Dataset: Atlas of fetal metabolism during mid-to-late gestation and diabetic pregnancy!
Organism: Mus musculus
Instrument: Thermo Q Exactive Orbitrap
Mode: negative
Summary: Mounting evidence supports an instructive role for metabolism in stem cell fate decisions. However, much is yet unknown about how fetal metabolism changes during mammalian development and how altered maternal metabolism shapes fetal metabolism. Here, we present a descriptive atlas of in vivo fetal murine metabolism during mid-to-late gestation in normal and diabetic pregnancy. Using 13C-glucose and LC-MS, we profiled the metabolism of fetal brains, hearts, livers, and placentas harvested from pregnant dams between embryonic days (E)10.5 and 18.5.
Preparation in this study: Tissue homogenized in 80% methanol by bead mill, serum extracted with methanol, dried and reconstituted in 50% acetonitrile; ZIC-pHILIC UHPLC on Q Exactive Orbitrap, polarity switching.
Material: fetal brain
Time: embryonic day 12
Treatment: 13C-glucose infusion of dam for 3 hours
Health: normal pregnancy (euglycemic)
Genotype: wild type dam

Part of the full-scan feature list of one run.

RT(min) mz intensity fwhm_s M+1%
8.29 213.0769 1.9e4 44 -
8.33 280.1025 1.7e5 19 -
8.33 366.0416 8.5e4 15 -
8.33 190.9499 8.4e4 16 -
8.33 80.9731 8.3e4 22 -
8.33 408.0447 7.7e4 19 -
8.33 273.0007 7.5e4 15 -
8.33 182.8986 7.5e4 19 -
8.33 390.9796 6.9e4 19 -
8.33 260.0223 4.7e4 25 -
8.33 372.9691 4.7e4 15 -
8.33 343.0181 4.5e4 19 -
8.33 382.9939 3.7e4 25 -
8.33 443.0113 3.5e4 19 -
8.33 143.0333 2.6e4 62 -
8.33 551.1438 2.5e4 15 -
8.33 440.0662 2.0e4 22 -
8.39 393.0929 1.9e5 22 -
8.39 341.1072 1.4e5 31 -
8.39 224.0219 1.1e5 22 22
8.39 203.0657 9.1e4 22 -
8.39 144.0048 9.0e4 67 -
8.39 604.1275 8.7e4 16 -
8.39 191.0486 7.5e4 40 -
8.39 426.0545 7.3e4 19 -
8.39 313.0027 6.7e4 37 -
8.39 229.0818 6.6e4 22 -
8.39 291.0112 6.3e4 12 -
8.39 208.9951 5.0e4 28 -
8.39 399.0399 2.4e4 12 -
8.39 533.1333 2.2e4 19 -
8.39 93.0329 2.2e4 19 -
8.44 258.0372 2.5e5 25 -
8.44 248.0399 2.4e5 28 11
8.44 150.9927 1.7e5 25 -
8.44 443.0442 1.5e5 19 -
8.44 119.0241 1.3e5 13 -
8.44 209.9464 1.3e5 22 -
8.44 654.0798 8.8e4 16 -
8.44 190.9911 8.1e4 31 -
8.44 515.0528 6.4e4 22 -
8.44 533.0632 6.3e4 16 -
8.44 421.1144 5.9e4 22 -
8.44 288.0045 5.6e4 25 -
8.44 188.0186 5.5e4 28 -
8.44 815.1629 4.4e4 13 -
8.44 147.0330 4.3e4 22 -
8.44 839.0876 3.9e4 16 -
8.44 279.0345 3.5e4 16 -
8.44 458.0766 3.3e4 22 -
8.44 302.9950 3.2e4 22 -
8.44 302.9781 2.7e4 28 -
8.44 190.9825 2.4e4 19 -
8.44 105.9342 2.3e4 50 -
8.49 817.1072 2.5e5 19 33
8.49 843.1325 2.3e5 12 -
8.49 508.0586 1.6e5 19 50
8.49 171.0396 1.5e5 19 -
8.49 289.9937 1.2e5 19 -
8.49 178.0334 9.1e4 22 -
8.49 305.5421 8.0e4 19 -
8.49 534.0622 6.5e4 16 -
8.49 189.0501 6.4e4 22 -
8.49 490.0488 5.9e4 19 -
8.49 326.0371 5.9e4 22 -
8.49 102.9686 4.9e4 12 -
8.49 527.0681 4.8e4 16 -
8.49 552.1422 4.5e4 16 -
8.49 499.0397 4.2e4 16 -
8.49 265.9850 3.9e4 19 -
8.49 182.9291 3.9e4 47 -
8.49 526.0698 3.8e4 12 -
8.49 78.9652 3.6e4 38 -
8.49 191.0865 3.4e4 34 -
8.49 315.0489 3.3e4 31 -
8.49 208.9978 3.2e4 19 -
8.49 176.9344 2.4e4 12 -
8.49 339.0553 2.2e4 22 -
8.49 134.9595 2.2e4 47 -
8.49 241.2161 1.8e4 41 -
8.54 122.0231 2.5e5 25 -
8.54 175.0232 2.5e5 25 22
8.54 613.1368 2.1e5 19 30
8.54 637.0553 2.1e5 16 21
8.54 361.0162 1.3e5 19 -
8.54 379.0266 1.0e5 16 -
8.54 73.0279 8.7e4 41 -
8.54 253.0488 8.5e4 28 -
8.54 253.0123 6.4e4 19 -
8.54 305.0403 6.1e4 19 -
8.54 210.0434 5.4e4 16 -
8.54 210.0708 4.9e4 13 -
8.54 210.1115 4.5e4 16 -
8.54 628.0534 4.2e4 25 -
8.54 616.1465 3.3e4 13 -
8.54 447.9887 3.2e4 16 -
8.54 247.9832 3.0e4 16 -
8.54 306.0657 3.0e4 16 -
8.54 131.0244 2.8e4 19 -
8.54 91.0295 2.6e4 53 -
8.54 156.0650 2.4e4 31 -
8.54 191.9879 2.1e4 12 -
8.54 315.9726 1.9e4 12 -
8.60 149.0349 2.2e5 25 19
8.60 562.0807 2.1e5 13 -
8.60 346.0541 2.0e5 22 17
8.60 429.0303 1.4e5 22 36
8.60 465.9993 1.1e5 22 23
8.60 431.0367 8.6e4 22 28
8.60 168.9892 8.5e4 22 -
8.60 202.0707 7.7e4 28 -
8.60 120.0277 7.4e4 19 -
8.60 286.0321 6.5e4 22 -
8.60 115.0487 5.2e4 22 -
8.60 290.9665 4.9e4 22 -
8.60 404.0585 4.1e4 28 -
8.60 260.9921 3.7e4 16 -
8.60 448.0023 3.3e4 19 -
8.60 182.9460 3.2e4 73 -
8.60 605.6722 2.1e4 13 -
8.60 215.0656 1.5e4 19 -
8.65 112.0387 2.5e5 28 12
8.65 190.0164 2.1e5 28 -
8.65 219.9767 1.9e5 19 -
8.65 373.0276 9.6e4 16 -
8.65 182.8969 8.3e4 89 -
8.65 233.0766 7.8e4 25 -
8.65 212.5059 3.3e4 16 -
8.65 182.9796 3.3e4 53 -
8.65 464.0451 3.0e4 16 -
8.65 78.9387 2.0e4 28 -
8.70 492.0643 2.6e5 13 -
8.70 140.0289 2.6e5 13 -
8.70 139.9930 2.3e5 16 -
8.70 139.9659 2.1e5 19 -
8.70 140.0532 1.9e5 13 -
8.70 398.1284 1.6e5 22 19
8.70 179.9958 7.7e4 28 -
8.70 323.0762 7.4e4 22 -
8.70 140.0031 7.2e4 19 -
8.70 183.0269 7.0e4 28 -
8.70 140.0216 7.0e4 13 -
8.70 514.0463 6.2e4 13 -
8.70 140.0011 5.1e4 16 -
8.70 567.0382 4.6e4 13 -
8.70 193.0256 4.3e4 41 -
8.70 708.0569 4.2e4 13 -
8.70 254.6966 4.0e4 13 -
8.70 455.5728 3.6e4 16 -
8.70 539.1469 3.3e4 13 -
8.70 184.9885 3.0e4 76 -
8.70 240.0169 2.7e4 19 -
8.70 403.5535 2.4e4 13 -
8.70 248.0674 2.1e4 28 -
8.70 158.0806 2.1e4 41 -
8.75 422.0482 2.2e5 16 -
8.75 140.0057 1.8e5 16 -
8.75 140.0044 1.8e5 16 -
8.75 163.0232 1.5e5 47 -
8.75 140.0157 1.4e5 19 -
8.75 160.0234 1.3e5 22 -
8.75 136.9897 1.2e5 19 -
8.75 563.0660 1.1e5 13 -
8.75 340.9958 1.0e5 13 -
8.75 182.9547 8.8e4 79 -
8.75 141.0073 8.8e4 22 -
8.75 190.0342 7.9e4 22 -
8.75 167.9956 7.1e4 19 -
8.75 454.5694 6.6e4 16 41
8.75 295.0799 6.5e4 13 -
8.75 260.0876 6.4e4 22 -
8.75 180.0028 6.4e4 19 -
8.75 139.9864 6.0e4 13 -
8.75 195.9678 5.1e4 16 -
8.75 172.0235 4.3e4 25 -
8.75 120.0187 4.3e4 19 -
8.75 140.0225 4.2e4 16 -
8.75 350.0479 3.6e4 19 -
8.75 139.9973 3.5e4 19 -
8.75 123.0183 3.3e4 16 -
8.75 464.0944 3.2e4 13 -
8.75 276.0824 3.2e4 16 -
8.75 294.0452 2.4e4 16 -
8.75 249.1483 2.0e4 19 -
8.81 103.0295 2.5e5 16 -
8.81 193.0338 2.4e5 22 9
8.81 161.9921 2.1e5 19 -
8.81 140.0270 2.0e5 16 -
8.81 266.0870 1.9e5 19 -
8.81 444.0298 1.8e5 16 -
8.81 139.9907 1.6e5 12 -
8.81 347.0382 1.5e5 19 29
8.81 219.0607 1.3e5 12 -
8.81 217.9876 1.1e5 16 -
8.81 140.0553 1.1e5 22 -
8.81 351.0979 1.0e5 19 -
8.81 246.0243 7.3e4 35 -
8.81 223.9926 7.0e4 19 -
8.81 201.0503 4.6e4 16 -
8.81 231.0260 4.2e4 16 -
8.81 179.9901 3.6e4 16 -
8.81 140.0185 3.4e4 19 -
8.81 262.0240 3.0e4 19 -
8.81 205.0338 2.3e4 12 -
8.86 161.0074 2.3e5 19 -
8.86 379.0060 1.5e5 13 -
8.86 182.0080 1.1e5 35 -
8.86 140.0167 9.5e4 25 -
8.86 274.1398 7.5e4 25 -
8.86 246.0718 4.2e4 16 -
8.86 167.0082 4.1e4 19 -
8.86 248.0764 4.0e4 19 -
8.86 221.0588 3.5e4 13 -
8.86 166.0163 2.0e4 13 -
8.91 229.0104 2.5e5 19 13
8.91 259.9695 1.5e5 16 -
8.91 297.9541 9.9e4 13 -
8.91 320.0737 9.7e4 16 -
8.91 138.0180 8.2e4 32 -
8.91 364.0639 7.4e4 13 -
8.91 252.0378 5.1e4 22 -
8.91 252.9230 4.5e4 25 -
8.91 336.0600 3.1e4 13 -
8.91 210.0322 2.9e4 16 -
8.96 288.9954 2.6e5 19 -
8.96 174.9453 2.5e5 32 -
8.96 335.9641 2.3e5 16 -
8.96 194.9954 1.5e5 22 -
8.96 357.9459 1.5e5 16 -
8.96 326.9872 1.3e5 16 -
8.96 433.9406 1.2e5 16 -
8.96 210.0063 1.1e5 19 -
8.96 203.0658 9.4e4 22 -
8.96 455.9226 8.8e4 13 -
8.96 414.0091 6.5e4 16 -
8.96 284.0070 5.7e4 16 -
8.96 217.0451 5.1e4 13 -
8.96 270.0277 5.1e4 51 -
8.96 377.9202 4.4e4 13 -
8.96 283.0224 3.5e4 13 -
8.96 511.9601 3.0e4 16 -
8.96 404.0513 2.3e4 16 -
9.02 395.9987 2.2e5 19 -
9.02 140.9157 2.0e5 19 -
9.02 264.0713 1.6e5 16 23
9.02 96.9579 1.5e5 22 -
9.02 280.0120 1.2e5 22 -
9.02 98.9722 1.1e5 29 -
9.02 238.8930 1.1e5 16 -
9.02 489.9911 9.0e4 19 -
9.02 531.9167 8.8e4 16 -
9.02 220.8824 8.6e4 16 -
9.02 122.9053 8.5e4 19 -
9.02 96.9712 8.3e4 23 -
9.02 96.9707 7.0e4 19 -
9.02 167.0004 6.6e4 16 -
9.02 362.0479 6.5e4 13 -
9.02 194.9743 6.2e4 13 -
9.02 179.0799 5.8e4 19 -
9.02 523.9962 5.7e4 16 -
9.02 387.1157 5.1e4 19 -
9.02 553.8989 4.4e4 19 -
9.02 272.9227 4.1e4 22 -
9.02 651.8758 3.9e4 16 -
9.02 280.0344 3.8e4 32 -
9.02 96.9722 3.6e4 19 -
9.02 555.8623 3.5e4 13 -
9.02 261.0365 3.3e4 13 -
9.02 96.9617 2.5e4 22 -
9.07 105.0177 2.6e5 25 -
9.07 182.9953 2.0e5 22 -
9.07 512.8200 1.5e5 16 -
9.07 196.9493 1.4e5 19 -
9.07 285.0176 1.1e5 19 -
9.07 352.8885 1.1e5 19 -
9.07 134.0320 9.7e4 26 -
9.07 118.9499 9.7e4 38 -
9.07 360.0078 9.1e4 19 -
9.07 237.9794 9.1e4 13 -
9.07 294.9262 8.7e4 13 -
9.07 158.9237 7.4e4 16 -
9.07 432.8544 6.5e4 19 -
9.07 448.0604 6.4e4 13 -
9.07 610.7969 6.0e4 16 -
9.07 560.1372 5.6e4 16 -
9.07 295.0226 5.5e4 22 -
9.07 198.9163 4.9e4 35 -
9.07 351.0359 4.7e4 16 -
9.07 394.8443 4.6e4 13 -
9.07 397.0773 4.2e4 13 -
9.07 406.0315 4.1e4 26 -
9.07 232.9782 3.8e4 22 -
9.07 367.1034 3.6e4 13 -
9.07 355.0088 3.2e4 22 -
9.07 359.1179 3.2e4 13 -
9.07 255.9117 3.0e4 16 -
9.07 662.9856 3.0e4 13 -
9.07 362.9946 2.8e4 19 -
9.07 125.0227 2.5e4 23 -
9.07 274.9379 2.5e4 13 -
9.13 216.9269 2.3e5 29 -
9.13 362.0113 2.2e5 19 32
9.13 274.0242 1.9e5 13 -
9.13 320.0655 1.7e5 16 -
9.13 161.0439 1.6e5 22 -
9.13 299.0135 1.5e5 26 -
9.13 316.9524 1.5e5 16 -
9.13 236.9013 1.3e5 19 -
9.13 265.0415 1.3e5 26 -
9.13 308.9906 1.2e5 16 -
9.13 222.0605 1.2e5 19 -
9.13 96.9570 1.2e5 13 -
9.13 177.0025 1.1e5 22 -
9.13 252.9719 9.7e4 19 -
9.13 179.0285 9.3e4 16 -
9.13 386.9678 9.2e4 13 -
9.13 543.0273 9.1e4 16 -
9.13 414.8440 8.8e4 19 -
9.13 510.8581 8.5e4 23 -
9.13 454.9741 7.9e4 19 -
9.13 396.9896 7.4e4 19 -
9.13 72.9914 7.3e4 23 -
9.13 201.0365 6.2e4 23 -
9.13 178.9912 5.9e4 19 -
9.13 488.8745 5.6e4 13 -
9.13 738.9814 5.5e4 13 -
9.13 179.0627 5.3e4 13 -
9.13 314.8789 5.1e4 22 -
9.13 504.0090 5.1e4 19 -
9.13 454.8364 4.8e4 19 -
9.13 194.8733 4.6e4 13 -
9.13 166.9736 4.6e4 16 -
9.13 136.9604 4.6e4 38 -
9.13 139.0053 4.2e4 29 -
9.13 267.0346 4.2e4 13 -
9.13 350.9485 4.0e4 13 -
9.13 532.8388 3.8e4 16 -
9.13 315.9563 3.6e4 13 -
9.13 91.0295 3.3e4 26 -
9.13 330.8777 3.2e4 23 -
9.13 96.9545 3.2e4 23 -
9.13 630.8151 3.0e4 16 -
9.13 182.9277 3.0e4 65 -
9.13 232.9010 2.2e4 19 -
9.18 133.0332 2.4e5 16 -
9.18 133.9992 1.9e5 16 -
9.18 196.8933 1.8e5 19 -
9.18 262.0313 1.8e5 26 26
9.18 133.9745 1.4e5 19 -
9.18 132.9898 1.3e5 13 -
9.18 387.0081 1.2e5 16 -
9.18 133.0208 1.2e5 23 -
9.18 269.9766 1.2e5 13 -
9.18 308.0560 1.1e5 38 -
9.18 134.0116 1.0e5 23 -
9.18 364.9427 1.0e5 13 -
9.18 96.9426 9.4e4 32 -
9.18 200.9848 9.1e4 23 -
9.18 133.0018 8.5e4 26 -
9.18 132.9939 8.4e4 25 -
9.18 135.0384 8.0e4 13 -
9.18 434.8620 6.0e4 19 -
9.18 134.0368 5.8e4 13 -
9.18 72.0156 5.8e4 23 -
9.18 336.8855 5.7e4 26 -
9.18 310.9971 5.5e4 16 -
9.18 135.0420 4.9e4 29 -
9.18 114.9690 4.8e4 13 -
9.18 379.0270 4.8e4 10 -
9.18 272.9463 4.2e4 23 -
9.18 412.8676 4.1e4 19 -
9.18 96.9807 3.7e4 26 -
9.18 308.9670 3.7e4 19 -
9.18 356.8600 3.6e4 23 -
9.18 154.9946 3.4e4 16 -
9.18 122.0312 2.7e4 185 -
9.23 303.0109 2.6e5 16 -
9.23 290.0352 1.4e5 19 -
9.23 338.9870 1.3e5 13 -
9.23 292.0419 9.8e4 19 -
9.23 304.0143 9.6e4 13 -
9.23 395.0616 9.5e4 19 -
9.23 306.0209 9.5e4 16 -
9.23 291.0385 9.1e4 19 -
9.23 484.0143 7.9e4 13 -
9.23 132.9990 7.7e4 29 -
9.23 502.9488 7.6e4 23 -
9.23 133.0260 7.2e4 26 -
9.23 341.9971 6.9e4 13 -
9.23 305.0177 6.4e4 16 -
9.23 250.9709 5.5e4 23 -
9.23 293.0450 5.5e4 16 -
9.23 326.9328 5.0e4 16 -
9.23 198.0028 4.5e4 26 -
9.23 313.9552 3.2e4 19 -
9.23 312.9760 3.0e4 13 -
9.23 417.0185 3.0e4 16 -
9.23 394.0654 2.8e4 13 -
9.23 136.9479 2.6e4 71 -
9.28 304.9900 2.5e5 19 -
